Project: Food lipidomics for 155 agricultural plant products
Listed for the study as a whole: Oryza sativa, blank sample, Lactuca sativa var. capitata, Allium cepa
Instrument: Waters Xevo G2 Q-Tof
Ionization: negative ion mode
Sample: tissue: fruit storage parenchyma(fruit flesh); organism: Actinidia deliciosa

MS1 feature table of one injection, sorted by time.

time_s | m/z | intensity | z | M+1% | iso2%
394 | 160.892 | 1.7e2 | - | - | -
394 | 324.718 | 1.6e2 | - | - | -
394 | 106.040 | 9.9e1 | - | - | -
394 | 1094.738 | 2.2e2 | - | - | -
395 | 299.204 | 3.2e2 | - | - | -
395 | 144.879 | 3.0e2 | - | - | -
395 | 1032.782 | 4.6e2 | - | - | -
395 | 200.856 | 1.2e2 | - | - | -
395 | 1120.797 | 1.0e2 | - | - | -
396 | 843.652 | 2.5e2 | - | - | -
396 | 161.040 | 1.3e2 | - | - | -
396 | 136.053 | 1.0e2 | - | - | -
396 | 197.804 | 2.9e2 | - | - | -
396 | 159.980 | 2.5e2 | - | - | -
396 | 137.034 | 2.0e2 | - | - | -
396 | 888.687 | 3.2e2 | - | - | -
396 | 142.879 | 2.6e2 | - | - | -
396 | 101.932 | 2.4e2 | - | - | -
396 | 221.841 | 1.4e2 | - | - | -
397 | 320.717 | 4.1e2 | - | - | -
397 | 1057.789 | 3.7e2 | - | - | -
397 | 696.474 | 2.4e2 | - | - | -
397 | 106.041 | 1.7e2 | - | - | -
397 | 219.850 | 1.4e2 | - | - | -
397 | 843.673 | 2.1e2 | - | - | -
397 | 134.034 | 1.8e2 | - | - | -
397 | 140.001 | 1.1e2 | - | - | -
398 | 324.713 | 2.5e2 | - | - | -
398 | 158.893 | 1.2e2 | - | - | -
398 | 877.675 | 3.0e2 | - | - | -
398 | 142.882 | 2.8e2 | - | - | -
398 | 699.505 | 2.0e2 | - | - | -
398 | 130.039 | 1.7e2 | - | - | -
398 | 173.005 | 1.7e2 | - | - | -
398 | 930.705 | 2.3e2 | - | - | -
398 | 842.665 | 2.2e2 | - | - | -
398 | 159.975 | 1.3e2 | - | - | -
398 | 116.928 | 1.1e2 | - | - | -
398 | 182.840 | 2.1e2 | - | - | -
398 | 123.056 | 1.5e2 | - | - | -
398 | 694.451 | 1.3e2 | - | - | -
399 | 693.459 | 3.3e2 | - | - | -
399 | 197.803 | 2.8e2 | - | - | -
399 | 905.675 | 2.8e2 | - | - | -
399 | 192.026 | 2.1e2 | - | - | -
399 | 195.814 | 2.0e2 | - | - | -
399 | 1083.792 | 1.9e2 | - | - | -
399 | 159.982 | 1.4e2 | - | - | -
399 | 138.021 | 1.2e2 | - | - | -
399 | 299.201 | 4.1e2 | - | - | -
399 | 1058.797 | 2.6e2 | - | - | -
399 | 122.037 | 9.7e1 | - | - | -
400 | 697.486 | 4.6e2 | - | - | -
400 | 199.807 | 1.6e2 | - | - | -
400 | 124.047 | 1.2e2 | - | - | -
400 | 696.462 | 2.2e2 | - | - | -
400 | 146.963 | 2.2e2 | - | - | -
401 | 137.033 | 2.6e2 | - | - | -
401 | 904.685 | 2.3e2 | - | - | -
401 | 195.810 | 1.8e2 | - | - | -
401 | 1070.775 | 1.4e2 | - | - | -
401 | 106.045 | 1.4e2 | - | - | -
401 | 693.449 | 2.1e2 | - | - | -
401 | 1033.804 | 4.1e2 | - | - | -
401 | 142.880 | 2.6e2 | - | - | -
401 | 1071.745 | 1.4e2 | - | - | -
401 | 159.898 | 2.1e2 | - | - | -
401 | 691.425 | 2.0e2 | - | - | -
401 | 144.926 | 1.7e2 | - | - | -
402 | 146.878 | 2.0e2 | - | - | -
402 | 134.896 | 2.0e2 | - | - | -
402 | 148.050 | 1.7e2 | - | - | -
402 | 889.698 | 1.4e2 | - | - | -
402 | 112.985 | 1.3e2 | - | - | -
402 | 134.036 | 1.3e2 | - | - | -
402 | 173.011 | 1.3e2 | - | - | -
402 | 226.899 | 1.2e2 | - | - | -
402 | 111.010 | 5.1e2 | - | - | -
402 | 299.199 | 3.5e2 | - | - | -
402 | 197.808 | 2.8e2 | - | - | -
402 | 297.981 | 1.6e2 | - | - | -
402 | 700.509 | 1.1e2 | - | - | -
403 | 107.024 | 1.1e2 | - | - | -
403 | 1446.970 | 3.3e2 | - | - | -
403 | 320.719 | 3.1e2 | - | - | -
403 | 698.490 | 2.4e2 | - | - | -
403 | 159.977 | 2.3e2 | - | - | -
403 | 1096.780 | 2.6e2 | - | - | -
403 | 162.893 | 1.2e2 | - | - | -
403 | 162.840 | 1.0e2 | - | - | -
403 | 797.411 | 9.5e1 | - | - | -
404 | 669.450 | 2.5e2 | - | - | -
404 | 693.451 | 2.2e2 | - | - | -
404 | 670.447 | 1.9e2 | - | - | -
404 | 148.047 | 1.4e2 | - | - | -
404 | 1447.948 | 2.2e2 | - | - | -
404 | 159.893 | 3.3e2 | - | - | -
404 | 115.004 | 1.9e2 | - | - | -
404 | 913.708 | 1.5e2 | - | - | -
404 | 133.016 | 5.0e2 | - | - | -
